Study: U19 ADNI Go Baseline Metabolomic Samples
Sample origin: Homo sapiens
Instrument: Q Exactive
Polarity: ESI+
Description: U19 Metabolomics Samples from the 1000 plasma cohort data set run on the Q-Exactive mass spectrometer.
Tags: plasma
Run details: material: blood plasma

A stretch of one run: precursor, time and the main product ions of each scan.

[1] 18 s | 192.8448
MZ = 62.9824, 80.9483, 84.9602, 88.0397, 107.9600, 128.0191, 129.0181, 132.9870, 133.0077, 134.0186, 135.0027, 136.0060, 139.0023, 141.9705, 146.0269, 146.9962, 149.0594, 151.9496, 157.0130, 161.0023, 165.0068, 166.9428, 168.9844, 170.9729, 174.0135, 174.1487, 183.0177
Abund = 3, 15, 3, 3, 8, 2, 10, 4, 4, 3, 100, 6, 3, 3, 7, 3, 3, 3, 2, 2, 7, 2, 2, 5, 4, 2, 2

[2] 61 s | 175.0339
MZ = 50.0607, 55.0550, 55.9351, 60.0563, 65.0192, 74.9766, 78.9974, 88.9152, 88.9689, 97.0079, 106.9921, 107.9506, 125.0024, 125.9611, 126.9556, 128.9507, 130.0648, 134.0030, 135.9453, 146.9610, 151.9368, 153.9559, 158.0026, 158.9611, 175.0339
Abund = 4, 4, 22, 5, 4, 4, 7, 5, 18, 29, 84, 9, 100, 6, 8, 74, 8, 7, 22, 48, 12, 11, 57, 10, 63

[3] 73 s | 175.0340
MZ = 55.9351, 70.9585, 72.0814, 78.9974, 88.9688, 90.9480, 97.0079, 100.0031, 106.9921, 107.9505, 114.9716, 125.0025, 125.9609, 126.9555, 128.9507, 129.0909, 130.0079, 135.9452, 146.9611, 148.0182, 149.1903, 151.9371, 152.0131, 153.9557, 158.0026, 158.9612, 166.0289, 175.0341
Abund = 14, 7, 6, 6, 13, 7, 17, 5, 80, 14, 8, 100, 7, 7, 83, 5, 7, 37, 28, 5, 4, 10, 5, 14, 43, 9, 6, 31

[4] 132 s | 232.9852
MZ = 58.9203, 76.0902, 88.0220, 88.9792, 96.9221, 113.0378, 125.9358, 153.0285, 154.0320, 164.9202, 232.9852
Abund = 4, 5, 5, 6, 13, 6, 16, 100, 7, 17, 88

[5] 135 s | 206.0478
MZ = 65.0231, 71.8807, 80.9483, 84.9601, 100.9249, 102.9706, 116.0530, 125.9862, 143.9966, 151.8091, 184.9684
Abund = 4, 4, 11, 100, 5, 14, 12, 34, 34, 5, 8

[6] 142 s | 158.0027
MZ = 55.9351, 70.9584, 72.0814, 72.9377, 73.9455, 78.9975, 88.9688, 90.9481, 90.9770, 97.0079, 98.0967, 105.9350, 106.9922, 107.9506, 111.9685, 112.0758, 113.9638, 114.9718, 125.0025, 125.9609, 128.9507, 130.0082, 131.9741, 135.9452, 141.9585, 146.9611, 153.9555, 158.0029
Abund = 38, 3, 7, 16, 3, 16, 13, 12, 22, 50, 7, 3, 96, 10, 6, 3, 68, 5, 100, 7, 56, 3, 26, 22, 7, 17, 11, 4

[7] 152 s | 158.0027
MZ = 55.9351, 70.9584, 72.0813, 72.9377, 73.9455, 78.9975, 88.9687, 90.9480, 90.9770, 95.0859, 97.0079, 98.0966, 106.9921, 107.9505, 111.9685, 112.1121, 113.9638, 114.9716, 125.0025, 125.9609, 128.9507, 130.0078, 131.9741, 135.9452, 141.1383, 146.9612, 153.9554, 158.0026
Abund = 25, 3, 7, 14, 3, 14, 7, 13, 23, 3, 50, 7, 86, 10, 4, 3, 52, 4, 100, 6, 51, 3, 26, 26, 3, 19, 7, 3

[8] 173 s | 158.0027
MZ = 55.9351, 70.0658, 72.0813, 72.9377, 78.9976, 88.9689, 90.9481, 90.9770, 97.0079, 98.0968, 106.9921, 107.9506, 108.9585, 111.9686, 113.9638, 114.9716, 125.0025, 125.9610, 128.9507, 130.0080, 131.9742, 135.9452, 141.1379, 141.9584, 146.9610, 148.0184, 149.9846, 153.9557
Abund = 22, 4, 11, 12, 16, 6, 13, 36, 46, 9, 73, 8, 2, 5, 45, 3, 100, 5, 40, 4, 20, 21, 3, 3, 14, 3, 2, 8

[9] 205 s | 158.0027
MZ = 55.9351, 56.9430, 70.0657, 70.9585, 72.0814, 72.9377, 78.9976, 88.9689, 90.9481, 90.9771, 97.0080, 98.0967, 106.9922, 107.9507, 111.9684, 113.9638, 115.1231, 125.0026, 125.9612, 128.9508, 130.0080, 131.9741, 135.9453, 141.1386, 141.9581, 146.9614, 149.9848, 153.9557
Abund = 27, 3, 7, 3, 25, 7, 14, 4, 9, 70, 49, 14, 87, 7, 4, 37, 4, 100, 4, 26, 4, 16, 18, 4, 4, 17, 4, 7

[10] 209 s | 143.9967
MZ = 55.0549, 56.9655, 58.0658, 62.9298, 72.0814, 84.9601, 85.0764, 98.0604, 98.0967, 100.1124, 101.1157, 102.9705, 103.9558, 114.1152, 115.1184, 117.9798, 120.0237, 120.9809, 121.9662, 122.0192
Abund = 3, 2, 5, 5, 17, 55, 3, 2, 4, 100, 2, 11, 8, 38, 3, 2, 12, 5, 30, 5

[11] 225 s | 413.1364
MZ = 73.0106, 80.9483, 82.9453, 82.9484, 88.0957, 90.9771, 106.9866, 142.9384, 162.9520, 163.8247, 220.9342, 223.0937, 226.9509, 237.8687, 260.0681, 278.2287, 288.9216, 315.2502, 367.7704
Abund = 5, 44, 16, 5, 5, 40, 5, 100, 5, 6, 18, 5, 7, 7, 5, 7, 10, 6, 6

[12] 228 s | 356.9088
MZ = 56.9533, 60.8876, 65.8823, 69.9408, 74.0617, 80.9483, 83.1039, 84.9517, 90.9770, 96.9222, 135.1327, 162.1866, 182.7921, 186.9008, 214.8721, 220.9343, 257.7573, 288.1537, 288.9214, 289.1576
Abund = 5, 5, 6, 6, 5, 14, 5, 5, 100, 6, 7, 7, 7, 6, 6, 67, 6, 22, 28, 9

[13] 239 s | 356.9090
MZ = 80.9483, 82.9454, 84.0500, 90.9771, 106.1464, 123.0309, 195.0280, 197.7682, 198.9137, 198.9232, 220.9344, 245.0048, 288.9215
Abund = 10, 9, 4, 100, 4, 4, 5, 4, 5, 5, 59, 4, 27

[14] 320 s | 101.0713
MZ = 56.9655, 58.0658, 59.0611, 60.0451, 61.0403, 72.0814, 74.0970, 79.0184, 88.0235, 101.0712
Abund = 9, 2, 100, 44, 7, 3, 7, 4, 4, 6

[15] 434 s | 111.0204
MZ = 54.0346, 56.0503, 68.0501, 69.0452, 70.0294, 70.0657, 71.0610, 83.0608, 85.0764, 87.0044, 88.0046, 89.0023, 95.0607, 96.0094, 97.0099, 98.0076, 105.0595
Abund = 2, 2, 9, 7, 3, 23, 7, 3, 4, 13, 100, 36, 4, 3, 80, 34, 2

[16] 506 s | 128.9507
MZ = 77.9993, 86.0068, 87.0045, 88.9530, 96.0097, 111.9686, 112.9669, 113.9638
Abund = 7, 7, 100, 3, 13, 5, 4, 71

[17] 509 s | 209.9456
MZ = 60.0815, 64.0164, 80.9483, 84.9601, 85.9635, 86.9562, 86.9644, 88.9531, 102.9705, 105.0338, 118.0351, 125.9863, 128.0192, 129.9345, 129.9785, 143.9967, 145.0000, 146.0297, 147.0303, 147.9897, 151.0390, 155.1034, 164.0404, 167.1541, 179.9819, 184.8615, 185.0957, 192.1020
Abund = 8, 54, 13, 94, 21, 17, 7, 23, 19, 9, 12, 16, 13, 9, 8, 30, 16, 100, 9, 10, 22, 8, 17, 11, 7, 9, 9, 11

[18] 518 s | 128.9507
MZ = 77.9993, 84.0813, 86.0068, 87.0045, 88.9530, 96.0097, 97.0079, 111.9685, 113.9638
Abund = 6, 2, 7, 100, 2, 14, 5, 4, 65

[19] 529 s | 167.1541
MZ = 84.9601, 102.9705, 120.9808, 125.9862, 128.0192, 143.9966, 146.0295, 167.1540
Abund = 100, 21, 11, 5, 4, 7, 6, 23
